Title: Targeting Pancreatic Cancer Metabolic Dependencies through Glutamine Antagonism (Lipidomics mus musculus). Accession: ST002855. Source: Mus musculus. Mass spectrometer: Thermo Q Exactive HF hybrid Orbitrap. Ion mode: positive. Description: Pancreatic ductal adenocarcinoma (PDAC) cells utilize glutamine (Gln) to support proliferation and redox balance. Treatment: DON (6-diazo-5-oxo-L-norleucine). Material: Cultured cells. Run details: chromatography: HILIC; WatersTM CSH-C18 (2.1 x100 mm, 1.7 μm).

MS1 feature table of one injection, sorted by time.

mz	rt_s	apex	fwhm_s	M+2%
922.6588	929	1.0e5	5	-
782.6055	929	5.9e4	7	-
744.5903	929	2.1e4	5	-
587.5142	929	1.7e4	11	-
891.6252	931	8.2e4	6	-
842.7186	931	2.1e4	7	-
746.6072	932	1.2e5	6	-
594.5819	932	1.2e5	6	-
616.5637	932	9.9e4	7	-
896.6435	932	7.9e4	6	-
605.5110	932	3.5e4	6	-
407.2102	932	1.9e4	223	-
664.6056	932	1.5e4	8	-
827.6992	934	1.4e5	6	-
663.5533	934	1.4e5	5	-
537.8787	934	1.1e5	14	-
625.6234	934	6.5e4	8	-
684.5688	934	4.7e4	5	-
849.6808	934	4.5e4	5	-
747.7334	934	4.4e4	5	-
753.5719	934	4.2e4	10	-
600.5559	934	3.1e4	7	-
593.9415	934	2.1e4	8	-
535.8832	934	2.0e4	8	-
830.6628	934	1.4e4	12	-
537.3799	934	1.2e4	16	-
800.6525	935	1.6e5	8	-
826.6683	935	5.9e4	6	-
592.5660	935	4.0e4	7	-
822.6344	935	2.0e4	5	-
772.6209	935	1.8e4	8	-
590.4261	935	1.3e4	29	-
627.5321	937	9.3e4	10	-
622.5771	937	8.5e4	10	-
908.6438	937	5.6e4	5	-
663.6035	937	4.4e4	11	-
658.5509	937	2.8e4	10	-
638.6074	937	2.4e4	13	-
707.7020	937	1.7e4	8	-
605.5504	938	8.4e4	13	-
728.4947	938	4.1e4	89	-
403.4254	938	1.5e4	148	-
705.6138	939	8.6e4	6	-
563.5008	939	4.9e4	5	-
541.5191	939	4.7e4	8	-
685.5166	939	3.7e4	6	-
363.2890	939	2.6e4	15	-
567.5344	940	1.6e5	6	-
589.5164	940	1.2e5	8	-
834.6788	940	1.0e5	5	-
798.6348	940	8.3e4	5	-
812.6968	940	8.2e4	6	-
549.5239	940	5.5e4	6	-
584.5611	940	3.0e4	10	-
625.5878	940	2.8e4	5	-
385.1779	940	1.3e4	16	-
824.6505	942	1.3e5	8	-
850.6659	942	5.2e4	6	-
909.6272	942	4.4e4	8	-
593.5504	942	4.0e4	10	-
615.5322	942	3.8e4	12	-
696.6498	942	2.7e4	8	-
680.4344	942	1.8e4	31	-
575.5392	942	1.7e4	8	-
626.5718	943	1.8e5	6	-
622.6134	943	1.4e5	9	-
1369.3826	943	1.3e5	4	85
631.5271	943	1.0e5	6	-
1368.3821	943	9.3e4	4	-
1409.4082	943	8.0e4	4	-
652.5875	943	7.1e4	10	-
854.6992	943	6.4e4	5	-
657.5429	943	3.9e4	8	-
361.2343	943	2.7e4	136	-
587.5483	943	2.0e4	8	-
644.5953	944	7.7e4	9	-
672.5926	944	6.2e4	7	-
680.6664	944	6.0e4	9	-
677.5480	944	5.6e4	4	-
902.3181	944	5.4e4	7	60
624.6230	944	3.5e4	22	-
1132.2946	944	3.0e4	7	-
1172.3215	944	2.7e4	7	-
1131.2949	944	2.4e4	8	-
356.0688	944	1.9e4	34	-
357.0663	944	1.7e4	10	-
666.6392	946	6.8e4	12	-
596.5978	946	5.0e4	5	-
780.5876	946	4.6e4	7	-
680.7025	946	3.7e4	7	-
384.2071	946	2.6e4	187	-
628.5510	946	2.5e4	23	-
610.5768	946	2.4e4	22	-
1130.2939	946	1.9e4	7	-
737.4839	946	1.3e4	24	-
593.5977	947	1.6e5	8	-
651.6512	947	1.5e5	8	11
758.6057	947	1.3e5	7	-
653.5480	947	1.3e5	7	-
648.5928	947	1.2e5	7	-
631.5660	947	1.2e5	7	-
670.6108	947	1.0e5	11	-
706.6821	947	7.6e4	11	-
689.6191	947	5.9e4	7	-
679.5643	947	4.9e4	5	-
784.6216	947	4.9e4	9	-
674.6086	947	4.2e4	5	-
694.7185	947	3.7e4	7	-
715.6350	947	3.2e4	5	-
615.5797	947	3.1e4	5	-
634.6134	948	1.7e5	5	-
820.6634	948	1.7e5	5	21
768.6285	948	1.6e5	5	-
656.5951	948	1.5e5	5	-
798.6817	948	1.4e5	5	-
627.5323	948	1.3e5	6	-
692.6663	948	1.2e5	5	-
974.7496	948	9.1e4	5	-
773.5838	948	7.7e4	5	-
616.6026	948	7.7e4	5	-
996.7318	948	5.6e4	5	-
663.6034	948	4.6e4	8	-
690.6031	948	4.6e4	7	-
852.6873	948	3.3e4	8	-
587.5392	948	3.1e4	6	-
695.5583	948	2.9e4	8	-
408.1366	948	1.5e4	27	-
605.5504	950	1.4e5	8	-
622.5770	950	7.1e4	8	-
803.6997	950	5.3e4	5	-
705.6141	951	1.5e5	5	-
679.5844	951	1.4e5	5	-
870.6945	951	1.3e5	6	-
863.6972	951	8.5e4	5	-
674.6295	951	5.8e4	4	-
667.6714	951	4.7e4	4	-
608.5977	951	4.3e4	5	-
646.5771	951	3.7e4	5	-
602.5482	951	3.7e4	8	-
681.6870	951	3.5e4	8	-
651.5323	951	3.2e4	5	-
804.5849	951	2.4e4	5	-
892.6757	951	1.8e4	8	-
786.6374	952	9.3e4	8	-
782.6032	952	6.0e4	6	-
896.7099	952	2.8e4	5	-
808.6190	952	2.7e4	10	-
844.6781	953	1.2e5	6	17
601.5166	953	7.3e4	5	-
853.6553	953	7.3e4	4	-
1007.6370	953	7.1e4	6	-
866.6606	953	4.8e4	5	-
596.5611	953	4.5e4	5	-
980.6175	953	4.3e4	6	-
351.2503	953	1.3e4	25	-
895.6403	955	1.0e5	6	-
919.6848	955	5.1e4	5	-
372.1003	955	1.5e4	9	-
597.9364	956	1.2e5	7	-
533.8843	956	1.1e5	5	-
555.8891	956	8.7e4	10	-
674.6080	956	5.2e4	6	-
579.5345	957	1.6e5	11	-
631.5666	957	1.0e5	5	-
1484.4276	957	9.8e4	4	92
613.5874	957	9.4e4	5	-
1442.4003	957	9.0e4	4	-
648.5924	957	7.1e4	5	-
619.5059	957	6.5e4	7	-
655.5980	957	6.4e4	7	-
661.4916	957	3.6e4	5	-
635.5014	957	1.6e4	5	-
449.3297	957	1.3e4	15	-
671.5583	959	1.8e5	11	10
688.5093	959	7.4e4	7	-
707.6297	959	6.5e4	13	-
367.3202	959	4.9e4	7	-
678.6034	959	2.5e4	8	-
714.5244	959	2.0e4	5	-
478.1777	959	1.5e4	81	-
388.3417	959	1.4e4	160	-
552.2142	959	1.3e4	46	-
806.6207	960	1.6e5	12	16
705.5000	960	1.6e5	12	11
792.6049	960	1.6e5	11	16
661.5163	960	1.1e5	5	-
722.5271	960	1.1e5	11	18
730.5199	960	8.5e4	5	-
860.6943	960	8.0e4	4	-
636.6289	960	7.4e4	4	-
703.5010	960	4.0e4	5	-
727.4824	960	3.7e4	11	-
705.5997	960	2.7e4	18	-
753.4280	960	2.1e4	16	-
700.6446	960	1.7e4	16	-
512.4155	960	1.4e4	37	-
744.5923	961	1.8e5	5	-
572.5608	961	7.2e4	8	-
727.5656	961	6.5e4	5	-
1246.3405	961	4.0e4	5	-
568.5661	961	3.5e4	32	-
1245.3395	961	3.1e4	5	-
1205.3133	963	4.9e4	5	-
1204.3126	963	3.6e4	7	-
735.7333	964	1.3e5	4	-
919.6561	964	1.1e5	5	-
749.7490	964	1.0e5	4	15
1318.2315	964	9.7e4	7	42
686.5841	964	7.2e4	6	-
755.5881	964	7.1e4	10	-
735.7086	964	2.6e4	8	-
833.6794	964	2.3e4	8	-
796.5758	964	2.3e4	77	-
840.5657	964	1.7e4	10	-
612.6082	964	1.5e4	8	-
528.4734	964	1.4e4	102	-
393.2902	964	1.4e4	59	-
839.6967	965	1.5e5	6	-
365.3045	965	5.1e4	8	-
690.6864	965	5.1e4	6	-
405.3472	965	2.0e4	95	-
814.5500	965	1.6e4	8	-
854.6998	965	1.4e4	6	-
405.2996	965	1.3e4	134	-
404.3084	965	1.3e4	63	-
674.6444	967	7.3e4	6	-
729.5723	967	5.6e4	7	-
732.6974	967	5.4e4	6	-
696.6265	967	4.2e4	6	-
828.6842	967	2.9e4	8	-
976.3375	967	2.1e4	6	-
537.3800	967	1.5e4	102	-
472.2750	967	1.3e4	115	-
777.5689	969	3.1e4	15	-
851.6975	969	3.0e4	8	-
829.7154	970	1.0e5	5	-
719.5157	970	2.6e4	12	-
1516.4196	971	6.0e4	5	-
1557.4460	971	5.7e4	5	-
830.6994	972	1.9e5	9	15
804.6838	972	1.9e5	6	14
633.5817	972	7.1e4	5	-
655.5633	972	6.9e4	9	-
650.6089	972	5.8e4	9	-
856.7148	972	5.8e4	9	-
578.6595	972	4.4e4	9	-
691.6342	972	3.3e4	9	-
676.6236	972	2.5e4	5	-
852.6818	972	2.4e4	8	-
659.5971	972	2.3e4	9	-
594.6013	972	1.9e4	8	-
836.6946	974	1.7e5	5	-
814.7131	974	1.5e5	5	-
677.5827	974	2.7e4	9	-
569.5498	974	2.7e4	12	-
692.6190	974	2.5e4	5	-
545.4562	974	2.3e4	6	-
681.5790	974	2.2e4	6	-
612.5927	974	2.1e4	13	-
664.5727	975	7.9e4	30	-
595.5660	975	6.2e4	8	-
617.5480	975	5.4e4	9	-
654.6033	975	4.1e4	6	-
669.5280	975	3.2e4	20	-
577.5552	975	2.4e4	12	-
659.5583	975	2.1e4	6	-
653.6192	975	1.9e4	6	-
697.6091	975	1.7e4	21	-
621.5816	975	1.7e4	9	-
786.6381	976	3.7e4	6	-
737.7495	976	2.8e4	8	-
638.6084	976	1.6e4	18	-
1279.3331	977	5.3e4	9	71
848.6949	977	4.4e4	5	-
1278.3322	977	4.1e4	9	-
1319.3587	977	3.7e4	9	-
643.5639	977	1.5e4	12	-
898.7258	979	4.1e4	6	-
656.5826	979	3.8e4	18	-
835.6003	980	9.3e4	5	-
676.6601	980	3.7e4	6	-
662.6446	980	3.4e4	5	-
720.6979	980	3.3e4	10	-
668.6555	980	3.0e4	5	-
684.6265	980	2.7e4	6	-
1390.9746	981	3.7e4	6	-
788.6529	981	3.3e4	6	-
854.6861	981	3.2e4	5	-
812.6552	981	2.7e4	9	-
633.5815	981	2.5e4	5	-
1395.9304	981	2.2e4	5	-
658.6111	983	1.6e5	5	-
694.6823	983	1.5e5	5	-
618.6184	983	9.0e4	5	-
872.7104	983	8.8e4	6	-
1591.4405	983	8.2e4	4	100
1632.4669	983	7.8e4	5	100
763.6351	983	5.7e4	10	-
722.6085	983	4.0e4	9	-
608.5977	983	2.6e4	4	-
383.3305	983	1.7e4	7	-
843.7316	984	1.9e5	5	13
865.7131	984	5.3e4	5	-
1416.9906	984	3.0e4	5	-
629.5479	985	2.5e4	5	-
624.5929	985	1.6e4	4	-
1443.0060	986	2.0e4	5	-
607.5663	988	9.7e4	16	-
694.6346	988	8.5e4	8	-
395.3508	988	1.7e4	8	-
605.5482	989	1.6e5	7	-
647.5587	989	1.3e5	10	8
668.6192	989	1.2e5	8	-
565.5552	989	9.2e4	5	-
673.5742	989	6.7e4	8	-
367.3204	989	4.4e4	10	-
683.6296	989	4.3e4	16	-
641.6192	989	3.6e4	5	-
709.6454	989	2.7e4	7	-
735.6616	989	2.1e4	5	-
591.5710	990	1.5e5	7	7
667.6348	990	1.3e5	8	-
754.6498	990	8.7e4	5	-
716.5406	990	1.5e4	7	-
626.6085	992	1.6e5	8	9
862.7104	992	1.1e5	5	-
840.7288	992	9.7e4	5	-
652.6243	992	7.1e4	8	-
693.6504	992	5.0e4	8	-
1352.3514	992	3.8e4	4	-
617.5867	992	3.3e4	8	-
1393.3781	992	3.1e4	5	-
647.5384	992	1.3e4	5	-
635.5974	993	1.0e5	9	12
676.6603	993	9.6e4	6	-
657.5792	993	9.5e4	8	-
1707.4847	993	8.8e4	4	-
1666.4582	993	8.5e4	4	-
734.7135	993	8.3e4	5	-
698.6424	993	7.9e4	6	-
638.6445	993	6.0e4	5	-
600.5928	993	4.6e4	5	-
658.6499	993	3.4e4	5	-
678.6400	993	1.6e4	13	-
683.5947	993	1.3e4	12	-
684.6139	994	2.8e4	20	-
596.5978	996	4.9e4	17	-
725.6402	996	2.0e4	16	-
712.6815	996	1.7e4	9	-
751.6556	996	1.6e4	11	-
757.6486	997	1.4e5	13	11
699.5955	997	1.2e5	13	-
737.7492	997	1.0e5	5	-
751.7647	997	9.2e4	5	-
622.6133	997	8.7e4	5	11
692.7025	997	6.7e4	5	-
757.6044	997	5.9e4	5	-
634.6506	997	5.2e4	5	-
842.5797	997	3.4e4	11	-
800.7157	997	3.0e4	14	-
710.6291	997	2.2e4	8	-
422.3381	997	1.3e4	81	-
1419.0054	998	1.1e5	6	40
1423.9604	998	6.1e4	6	38
1401.9784	998	3.6e4	6	-
575.5030	998	3.6e4	7	-
786.6999	998	3.2e4	12	-
1445.9437	998	3.1e4	6	-
1392.9898	998	3.0e4	6	-
721.5771	998	2.8e4	8	-
858.7310	998	2.7e4	8	-
1445.0211	1000	6.8e4	7	-
832.7153	1000	4.5e4	6	-
1449.9757	1000	3.8e4	7	-
1472.9627	1000	2.7e4	5	-
1471.0372	1002	2.2e4	6	-
777.6716	1002	1.5e4	14	-
707.4621	1002	1.4e4	8	-
623.5975	1002	1.4e4	8	-
1782.5026	1004	6.5e4	5	-
1738.4765	1004	3.2e4	5	-
678.6763	1004	2.6e4	5	-
645.5794	1004	1.5e4	6	-
742.5703	1004	1.3e4	49	-
896.7491	1005	1.2e5	5	-
1426.3700	1005	3.3e4	5	-
1467.3964	1005	3.2e4	5	-
736.6445	1005	2.9e4	14	-
762.6604	1005	2.1e4	17	-
464.3733	1005	1.4e4	99	-
803.6878	1006	1.3e4	14	-
900.7418	1008	3.6e4	5	-
696.6868	1008	1.6e4	12	-
664.6605	1010	2.7e4	6	-
686.6424	1010	2.2e4	5	-
383.3305	1012	7.5e4	5	-
721.4780	1013	1.6e5	12	11
994.3300	1013	1.5e5	6	85
1035.3567	1013	8.2e4	6	93
916.7648	1013	6.1e4	5	-
